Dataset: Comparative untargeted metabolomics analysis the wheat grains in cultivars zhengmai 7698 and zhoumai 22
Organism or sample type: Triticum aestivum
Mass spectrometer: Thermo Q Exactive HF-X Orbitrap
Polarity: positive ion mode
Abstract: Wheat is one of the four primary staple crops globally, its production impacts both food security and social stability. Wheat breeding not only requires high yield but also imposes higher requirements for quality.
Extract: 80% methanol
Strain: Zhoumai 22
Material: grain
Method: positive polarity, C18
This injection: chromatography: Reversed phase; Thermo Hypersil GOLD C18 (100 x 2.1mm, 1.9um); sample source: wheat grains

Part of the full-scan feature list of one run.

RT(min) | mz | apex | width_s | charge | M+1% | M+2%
8.51 | 465.298 | 1.4e7 | 5 | 1 | 33 | -
8.51 | 463.282 | 7.5e6 | 9 | 1 | 28 | -
8.51 | 881.514 | 6.8e6 | 71 | - | - | -
8.52 | 337.273 | 1.2e7 | 5 | 1 | 23 | -
8.52 | 769.359 | 1.2e7 | 4 | 1 | 33 | -
8.52 | 263.237 | 1.1e7 | 5 | 1 | 19 | -
8.52 | 763.342 | 9.1e6 | 5 | 1 | 42 | -
8.52 | 395.256 | 8.2e6 | 5 | 1 | 26 | -
8.52 | 355.284 | 8.1e6 | 5 | 1 | 24 | -
8.52 | 277.138 | 7.4e6 | 5 | 2 | 37 | -
8.52 | 439.318 | 6.1e6 | 5 | 1 | 26 | -
8.52 | 499.325 | 5.2e6 | 4 | - | - | -
8.52 | 661.378 | 4.9e6 | 4 | 1 | 38 | -
8.52 | 373.273 | 4.8e6 | 5 | 1 | 28 | -
8.52 | 785.323 | 4.5e6 | 5 | 1 | 38 | -
8.52 | 696.416 | 3.9e6 | 4 | 1 | 57 | -
8.52 | 599.274 | 3.9e6 | 5 | 1 | 37 | -
8.52 | 717.342 | 3.8e6 | 4 | 1 | 37 | -
8.53 | 353.268 | 1.5e7 | 5 | 1 | 22 | -
8.53 | 336.184 | 1.1e7 | 10 | 1 | 17 | -
8.53 | 295.224 | 9.5e6 | 5 | 1 | 17 | -
8.53 | 502.290 | 7.2e6 | 6 | 1 | 26 | -
8.53 | 217.195 | 5.9e6 | 11 | - | - | -
8.53 | 480.308 | 5.6e6 | 6 | 1 | 26 | -
8.53 | 245.226 | 4.8e6 | 5 | - | - | -
8.53 | 261.221 | 4.7e6 | 5 | - | - | -
8.53 | 553.277 | 4.6e6 | 5 | 1 | 30 | -
8.53 | 903.497 | 4.0e6 | 58 | 1 | 57 | -
8.53 | 605.291 | 3.7e6 | 5 | 1 | 28 | -
8.54 | 235.206 | 1.4e7 | 11 | 1 | 17 | -
8.55 | 303.184 | 1.2e7 | 4 | 1 | 14 | 9
8.55 | 345.239 | 4.5e6 | 10 | - | - | -
8.56 | 308.219 | 1.1e7 | 4 | 1 | 18 | -
8.56 | 465.282 | 4.3e6 | 4 | 1 | 30 | -
8.58 | 333.240 | 2.1e7 | 7 | 1 | 21 | -
8.58 | 585.376 | 1.1e7 | 5 | 1 | 42 | -
8.58 | 331.224 | 6.2e6 | 16 | 1 | 21 | -
8.59 | 314.342 | 7.9e6 | 4 | 1 | 24 | -
8.61 | 317.209 | 9.2e6 | 6 | 1 | 20 | -
8.62 | 395.062 | 2.0e7 | 4 | - | - | -
8.62 | 307.224 | 8.0e6 | 5 | - | - | -
8.62 | 355.070 | 7.7e6 | 5 | 1 | 28 | -
8.62 | 294.241 | 5.9e6 | 8 | 1 | 17 | -
8.62 | 397.059 | 3.7e6 | 4 | - | - | -
8.63 | 399.179 | 7.1e6 | 5 | 1 | 20 | -
8.63 | 387.096 | 5.1e6 | 5 | 1 | 32 | -
8.64 | 158.964 | 9.5e6 | 122 | - | - | -
8.64 | 349.235 | 9.1e6 | 5 | 1 | 20 | -
8.65 | 465.334 | 2.2e7 | 23 | 1 | 31 | -
8.65 | 425.109 | 1.6e7 | 12 | 1 | 33 | 18
8.65 | 316.225 | 1.5e7 | 7 | 1 | 20 | -
8.65 | 323.256 | 1.0e7 | 12 | 1 | 22 | -
8.66 | 468.308 | 2.2e7 | 5 | 1 | 23 | -
8.66 | 322.274 | 1.6e7 | 4 | 1 | 21 | -
8.66 | 270.315 | 1.5e7 | 5 | 1 | 20 | -
8.66 | 352.245 | 1.0e7 | 5 | 1 | 18 | -
8.66 | 313.177 | 4.5e6 | 7 | - | - | -
8.67 | 194.115 | 5.6e6 | 4 | - | - | -
8.67 | 624.259 | 4.6e6 | 6 | 1 | 36 | -
8.67 | 551.354 | 4.3e6 | 7 | 1 | 29 | -
8.67 | 507.328 | 4.0e6 | 8 | 1 | 29 | -
8.68 | 278.639 | 2.5e7 | 5 | 2 | 27 | -
8.68 | 608.293 | 2.0e7 | 5 | 1 | 30 | -
8.68 | 481.232 | 1.8e7 | 5 | 1 | 25 | -
8.68 | 602.276 | 9.1e6 | 6 | 1 | 31 | -
8.68 | 104.107 | 6.0e6 | 7 | - | - | -
8.69 | 507.272 | 1.7e7 | 4 | 1 | 30 | -
8.69 | 373.235 | 9.8e6 | 7 | 1 | 22 | -
8.69 | 553.298 | 7.6e6 | 5 | 1 | 29 | -
8.69 | 419.277 | 5.3e6 | 6 | 1 | 26 | -
8.69 | 676.281 | 4.0e6 | 5 | - | - | -
8.70 | 763.341 | 2.9e7 | 5 | 1 | 40 | 11
8.70 | 245.226 | 2.1e7 | 5 | 1 | 20 | -
8.70 | 696.416 | 1.9e7 | 5 | 1 | 42 | 13
8.70 | 780.551 | 1.7e7 | 111 | 1 | 46 | -
8.70 | 698.363 | 1.6e7 | 4 | 2 | 71 | -
8.70 | 617.830 | 6.6e6 | 4 | 2 | 67 | -
8.70 | 499.325 | 5.5e6 | 5 | - | - | -
8.70 | 837.346 | 4.3e6 | 5 | - | - | -
8.71 | 785.323 | 1.5e7 | 5 | 1 | 33 | -
8.71 | 717.342 | 1.4e7 | 5 | 1 | 35 | 15
8.71 | 723.353 | 1.2e7 | 5 | 1 | 42 | -
8.71 | 301.214 | 9.4e6 | 5 | 1 | 21 | -
8.71 | 351.183 | 8.2e6 | 6 | 2 | 39 | -
8.71 | 807.305 | 7.6e6 | 5 | 1 | 31 | -
8.71 | 661.378 | 5.7e6 | 4 | 1 | 46 | -
8.71 | 570.320 | 5.2e6 | 5 | 1 | 40 | -
8.71 | 791.527 | 4.8e6 | 39 | - | - | -
8.71 | 764.519 | 4.6e6 | 64 | - | - | -
8.71 | 1379.753 | 4.3e6 | 4 | 1 | 77 | -
8.72 | 477.439 | 2.1e7 | 4 | 1 | 33 | -
8.72 | 312.184 | 1.5e7 | 5 | 1 | 19 | -
8.72 | 529.254 | 1.0e7 | 5 | 1 | 24 | -
8.72 | 455.457 | 7.2e6 | 4 | - | - | -
8.72 | 551.235 | 6.9e6 | 5 | 1 | 29 | -
8.72 | 472.784 | 5.9e6 | 4 | 2 | 42 | -
8.72 | 437.303 | 4.4e6 | 9 | - | - | -
8.72 | 516.306 | 4.2e6 | 10 | 1 | 26 | -
8.72 | 227.116 | 4.1e6 | 143 | - | - | -
8.72 | 791.340 | 3.8e6 | 5 | - | - | -
8.73 | 395.062 | 2.3e7 | 5 | 1 | 30 | 18
8.73 | 937.585 | 2.0e7 | 28 | - | - | -
8.73 | 344.211 | 1.7e7 | 5 | 1 | 18 | -
8.73 | 760.488 | 1.6e7 | 27 | 1 | 44 | -
8.73 | 481.329 | 1.2e7 | 9 | 1 | 39 | -
8.73 | 229.230 | 3.7e6 | 4 | - | - | -
8.74 | 417.272 | 2.7e7 | 5 | 1 | 24 | -
8.74 | 293.208 | 2.3e7 | 4 | 1 | 16 | -
8.74 | 782.470 | 1.1e7 | 25 | - | - | -
8.74 | 304.263 | 7.0e6 | 35 | 1 | 30 | -
8.74 | 395.290 | 5.5e6 | 4 | 1 | 25 | -
8.74 | 315.191 | 5.4e6 | 4 | - | - | -
8.74 | 439.254 | 5.4e6 | 5 | - | - | -
8.74 | 599.503 | 4.3e6 | 83 | 1 | 47 | -
8.74 | 163.013 | 9.3e6 | 143 | - | - | -
8.74 | 443.205 | 8.3e6 | 5 | 1 | 18 | -
8.74 | 286.310 | 7.1e6 | 4 | - | - | -
8.76 | 535.339 | 5.9e6 | 5 | 1 | 38 | -
8.76 | 528.306 | 4.0e6 | 6 | - | - | -
8.77 | 455.217 | 6.0e6 | 6 | 1 | 25 | -
8.77 | 258.624 | 5.9e6 | 4 | 2 | 29 | -
8.77 | 457.233 | 4.7e6 | 6 | 1 | 28 | -
8.77 | 516.239 | 4.6e6 | 5 | - | - | -
8.78 | 522.257 | 2.2e7 | 5 | 1 | 26 | -
8.78 | 325.235 | 1.8e7 | 4 | 1 | 19 | -
8.78 | 938.589 | 1.0e7 | 26 | 1 | 34 | -
8.78 | 544.264 | 7.6e6 | 5 | 1 | 25 | -
8.78 | 590.244 | 4.6e6 | 5 | 1 | 30 | -
8.78 | 425.289 | 3.8e6 | 6 | - | - | -
8.79 | 295.224 | 6.1e6 | 5 | 1 | 22 | -
8.79 | 513.303 | 4.9e6 | 7 | - | - | -
8.80 | 411.287 | 1.1e7 | 7 | 1 | 28 | -
8.80 | 111.021 | 4.7e6 | 194 | - | - | -
8.81 | 309.240 | 1.8e7 | 4 | 1 | 19 | -
8.81 | 353.268 | 1.3e7 | 4 | 1 | 22 | -
8.81 | 505.253 | 4.6e6 | 4 | - | - | -
8.81 | 461.287 | 4.2e6 | 12 | - | - | -
8.82 | 343.222 | 1.3e7 | 4 | 1 | 19 | -
8.83 | 487.231 | 8.9e6 | 5 | 1 | 22 | -
8.83 | 352.245 | 7.0e6 | 5 | 1 | 18 | -
8.83 | 194.115 | 6.4e6 | 4 | - | - | -
8.83 | 783.474 | 5.1e6 | 24 | - | - | -
8.84 | 677.371 | 2.5e7 | 5 | 1 | 36 | 9
8.84 | 368.277 | 2.5e7 | 5 | 1 | 24 | -
8.84 | 278.146 | 2.4e7 | 5 | 2 | 28 | -
8.84 | 601.289 | 1.1e7 | 5 | 1 | 30 | -
8.84 | 607.306 | 1.1e7 | 5 | 1 | 25 | -
8.84 | 499.325 | 9.8e6 | 5 | 1 | 34 | -
8.84 | 555.293 | 9.7e6 | 4 | - | - | -
8.84 | 561.301 | 4.1e6 | 4 | - | - | -
8.85 | 337.235 | 1.4e7 | 5 | 1 | 20 | -
8.85 | 623.271 | 4.4e6 | 5 | - | - | -
8.86 | 300.209 | 4.7e6 | 8 | - | - | -
8.86 | 424.897 | 4.3e6 | 105 | - | - | -
8.87 | 288.922 | 1.6e7 | 125 | - | - | -
8.87 | 467.350 | 6.7e6 | 9 | 1 | 31 | -
8.87 | 256.079 | 4.2e6 | 144 | - | - | -
8.88 | 513.319 | 2.1e7 | 4 | 1 | 31 | -
8.88 | 531.256 | 5.4e6 | 5 | - | - | -
8.88 | 481.365 | 5.2e6 | 8 | - | - | -
8.89 | 362.200 | 2.1e7 | 7 | 1 | 20 | -
8.89 | 463.318 | 1.3e7 | 12 | 1 | 36 | -
8.89 | 316.204 | 1.2e7 | 8 | - | - | -
8.89 | 429.319 | 1.1e7 | 13 | 1 | 25 | -
8.89 | 344.256 | 9.7e6 | 5 | 1 | 20 | -
8.89 | 243.211 | 9.4e6 | 14 | 1 | 20 | -
8.89 | 441.336 | 7.4e6 | 8 | 1 | 36 | -
8.89 | 430.914 | 6.7e6 | 58 | - | - | -
8.89 | 504.306 | 5.7e6 | 5 | 1 | 34 | -
8.89 | 362.926 | 4.8e6 | 60 | - | - | -
8.89 | 356.909 | 4.4e6 | 62 | - | - | -
8.90 | 613.407 | 2.6e7 | 7 | 1 | 38 | -
8.90 | 553.298 | 2.2e7 | 5 | 1 | 31 | -
8.90 | 413.302 | 6.2e6 | 5 | 1 | 25 | -
8.90 | 399.250 | 6.1e6 | 4 | - | - | -
8.90 | 347.255 | 5.1e6 | 10 | - | - | -
8.90 | 368.217 | 4.7e6 | 8 | - | - | -
8.91 | 483.345 | 6.3e6 | 8 | 1 | 38 | -
8.92 | 348.287 | 2.4e7 | 5 | 1 | 18 | -
8.92 | 575.281 | 7.5e6 | 6 | 1 | 29 | -
8.92 | 266.248 | 5.3e6 | 9 | - | - | -
8.92 | 531.275 | 4.1e6 | 3 | - | - | -
8.93 | 288.230 | 2.1e7 | 9 | 1 | 18 | -
8.93 | 553.256 | 1.7e7 | 4 | 1 | 36 | -
8.93 | 461.302 | 8.4e6 | 5 | - | - | -
8.94 | 285.242 | 1.8e7 | 5 | 1 | 17 | -
8.94 | 406.187 | 5.1e6 | 5 | - | - | -
8.95 | 387.205 | 2.3e7 | 4 | 1 | 20 | -
8.95 | 344.217 | 1.4e7 | 7 | 1 | 18 | -
8.95 | 393.222 | 7.9e6 | 5 | - | - | -
8.95 | 370.226 | 7.6e6 | 5 | - | - | -
8.95 | 198.185 | 7.4e6 | 5 | - | - | -
8.95 | 273.221 | 6.8e6 | 5 | 2 | 36 | -
8.95 | 303.252 | 6.4e6 | 4 | - | - | -
8.95 | 212.201 | 6.1e6 | 5 | - | - | -
8.95 | 354.249 | 5.8e6 | 5 | - | - | -
8.95 | 578.475 | 5.6e6 | 4 | 1 | 33 | -
8.95 | 292.203 | 5.6e6 | 15 | - | - | -
8.95 | 255.245 | 5.4e6 | 9 | - | - | -
8.95 | 771.513 | 5.4e6 | 38 | 1 | 40 | -
